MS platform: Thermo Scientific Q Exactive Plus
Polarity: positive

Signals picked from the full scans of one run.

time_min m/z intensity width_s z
10.32 620.371 5.9e5 6 3
10.32 483.800 5.4e5 4 -
10.32 479.544 5.1e5 4 -
10.34 488.769 2.7e6 4 2
10.34 480.256 1.3e6 5 2
10.34 976.531 5.5e5 4 1
10.34 491.630 4.8e5 6 3
10.35 453.256 1.7e6 6 2
10.35 645.063 1.7e6 6 3
10.35 488.557 1.2e6 6 -
10.35 488.807 8.4e5 5 -
10.35 444.743 8.3e5 6 2
10.35 633.712 6.5e5 5 3
10.35 639.388 6.4e5 6 3
10.35 475.536 6.2e5 4 2
10.35 471.280 5.7e5 9 2
10.35 628.038 5.0e5 6 3
10.36 490.048 2.2e6 4 -
10.36 489.798 2.1e6 4 2
10.36 658.403 1.3e6 4 3
10.36 484.300 6.1e5 5 -
10.36 490.550 5.8e5 4 -
10.36 499.063 5.4e5 4 -
10.36 471.530 5.4e5 5 -
10.36 479.793 4.9e5 6 2
10.36 295.117 4.8e5 5 -
10.36 475.788 4.5e5 5 -
10.38 669.754 2.9e6 4 3
10.38 502.567 2.8e6 4 2
10.38 274.143 2.7e6 4 1
10.38 494.054 2.5e6 4 2
10.38 498.311 2.5e6 4 2
10.38 502.818 2.4e6 4 -
10.38 494.305 2.4e6 4 1
10.38 498.562 2.4e6 4 -
10.38 507.576 1.9e6 4 -
10.38 664.078 1.3e6 4 3
10.38 652.728 9.6e5 4 3
10.38 482.259 7.3e5 9 2
10.38 494.807 7.2e5 4 2
10.38 635.047 5.7e5 6 3
10.38 382.279 5.2e5 10 -
10.38 405.118 5.0e5 4 -
10.39 517.656 1.8e6 4 3
10.39 302.232 1.4e6 5 1
10.39 659.738 1.1e6 6 3
10.39 511.981 5.5e5 6 -
10.39 500.630 4.5e5 5 3
10.39 506.305 4.5e5 3 3
10.40 499.563 1.7e6 6 -
10.40 499.312 1.7e6 6 2
10.40 486.543 6.0e5 5 2
10.40 495.056 5.9e5 6 2
10.40 253.143 5.7e5 5 -
10.40 654.063 4.5e5 6 3
10.40 353.247 4.5e5 4 -
10.42 513.825 2.7e6 4 -
10.42 505.311 2.7e6 4 -
10.42 509.568 2.6e6 4 -
10.42 513.574 2.6e6 4 2
10.42 500.804 2.6e6 4 2
10.42 510.782 2.5e6 5 2
10.42 509.317 2.5e6 4 2
10.42 505.061 2.5e6 4 2
10.42 684.429 1.8e6 4 3
10.42 518.582 1.6e6 4 -
10.42 502.269 1.5e6 5 2
10.42 673.078 9.2e5 4 3
10.42 678.753 8.9e5 4 3
10.42 510.070 8.0e5 3 -
10.42 667.402 7.1e5 4 3
10.42 482.286 6.3e5 5 2
10.42 486.794 6.3e5 5 -
10.42 482.537 5.4e5 4 -
10.42 491.050 5.3e5 6 1
10.42 490.799 5.0e5 6 2
10.43 501.055 2.4e6 4 2
10.43 514.326 7.6e5 4 -
10.43 505.813 7.3e5 4 2
10.44 466.756 8.7e5 7 1
10.44 475.771 8.3e5 6 2
10.46 510.319 2.1e6 6 2
10.46 510.570 1.8e6 6 -
10.46 532.666 1.2e6 4 3
10.46 674.413 9.3e5 6 3
10.46 504.272 8.1e5 9 2
10.46 375.107 6.9e5 5 -
10.46 506.062 6.6e5 6 2
10.46 502.056 6.4e5 5 1
10.46 526.656 6.4e5 4 3
10.46 497.549 6.2e5 5 2
10.46 501.806 5.9e5 6 2
10.46 493.295 5.7e5 7 2
10.46 493.543 5.3e5 5 -
10.46 511.071 4.5e5 6 -
10.46 520.981 4.4e5 6 -
10.47 524.831 3.0e6 3 -
10.47 516.318 2.8e6 3 -
10.47 516.067 2.8e6 3 2
10.47 524.580 2.7e6 3 2
10.47 520.574 2.7e6 3 -
10.47 512.061 2.7e6 3 2
10.47 511.810 2.5e6 3 2
10.47 520.323 2.4e6 3 2
10.47 529.589 2.0e6 3 -
10.47 699.104 1.4e6 3 3
10.47 516.819 8.2e5 3 -
10.47 525.333 7.2e5 3 -
10.47 521.076 7.0e5 3 -
10.47 687.753 6.9e5 3 3
10.47 497.800 6.9e5 5 -
10.47 693.429 6.8e5 3 3
10.47 682.078 5.7e5 4 3
10.50 532.795 2.6e6 4 2
10.50 524.282 1.3e6 5 2
10.50 609.327 1.1e6 9 1
10.51 527.324 2.9e6 4 -
10.51 523.068 2.7e6 4 -
10.51 535.838 2.6e6 4 -
10.51 531.330 2.5e6 4 2
10.51 521.326 2.0e6 6 2
10.51 521.576 1.8e6 6 2
10.51 570.308 1.2e6 4 1
10.51 689.089 8.6e5 6 3
10.51 527.826 8.3e5 4 -
10.51 513.063 8.0e5 5 -
10.51 508.806 7.9e5 4 1
10.51 504.299 7.4e5 6 2
10.51 512.812 7.1e5 6 2
10.51 508.556 7.1e5 5 2
10.51 517.320 6.7e5 6 -
10.51 504.550 6.1e5 4 -
10.51 702.429 5.1e5 4 3
10.52 527.073 3.1e6 4 2
10.52 535.587 2.5e6 4 2
10.52 522.817 2.3e6 4 2
10.52 531.581 2.3e6 4 -
10.52 540.595 1.5e6 4 -
10.52 547.007 1.5e6 5 3
10.52 713.780 1.0e6 4 3
10.52 541.331 8.8e5 6 3
10.52 523.570 7.5e5 4 -
10.52 536.340 7.4e5 4 -
10.52 532.082 7.1e5 4 -
10.52 418.206 6.2e5 5 -
10.52 708.104 5.3e5 4 3
10.52 535.656 4.5e5 6 3
10.54 526.285 9.1e5 9 2
10.55 532.583 2.1e6 6 -
10.55 532.332 2.1e6 10 2
10.55 519.562 7.3e5 5 2
10.55 519.813 6.9e5 5 -
10.55 515.557 6.4e5 6 1
10.55 528.326 6.1e5 6 -
10.55 703.764 5.7e5 6 3
10.56 546.844 2.9e6 3 -
10.56 538.331 2.7e6 3 -
10.56 534.074 2.7e6 3 -
10.56 538.080 2.5e6 4 2
10.56 533.823 2.5e6 3 2
10.56 542.336 2.4e6 3 2
10.56 546.593 2.4e6 4 2
10.56 542.587 2.3e6 3 -
10.56 551.602 1.9e6 3 -
10.56 728.455 1.0e6 3 3
10.56 534.576 8.1e5 4 -
10.56 528.075 7.8e5 6 2
10.56 538.832 7.7e5 3 -
10.56 524.070 7.4e5 6 1
10.56 543.089 7.3e5 4 -
10.56 515.306 7.2e5 6 2
10.56 533.084 5.1e5 6 -
10.58 554.808 2.7e6 3 2
10.58 561.682 1.8e6 4 3
10.58 546.295 1.4e6 4 2
10.58 556.007 7.0e5 4 -
10.58 452.311 5.7e5 5 1
10.58 550.331 5.6e5 2 3
10.59 543.338 2.1e6 6 2
10.59 389.268 1.6e6 3 1
10.59 424.305 1.5e6 5 1
10.59 429.260 7.6e5 5 1
10.59 544.091 6.8e5 6 -
10.59 524.819 4.8e5 6 2
10.59 830.576 4.5e5 3 -
10.60 557.851 3.1e6 4 -
10.60 557.600 3.0e6 4 2
10.60 549.337 3.0e6 4 -
10.60 553.594 2.8e6 4 -
10.60 553.343 2.8e6 4 2
10.60 549.087 2.7e6 4 2
10.60 544.830 2.6e6 4 2
10.60 545.081 2.4e6 4 2
10.60 543.589 2.2e6 6 -
10.60 562.609 1.9e6 3 -
10.60 539.333 9.9e5 4 -
10.60 549.839 8.9e5 4 -
10.60 535.076 8.5e5 5 -
10.60 530.820 8.0e5 5 2
10.60 530.569 7.5e5 5 2
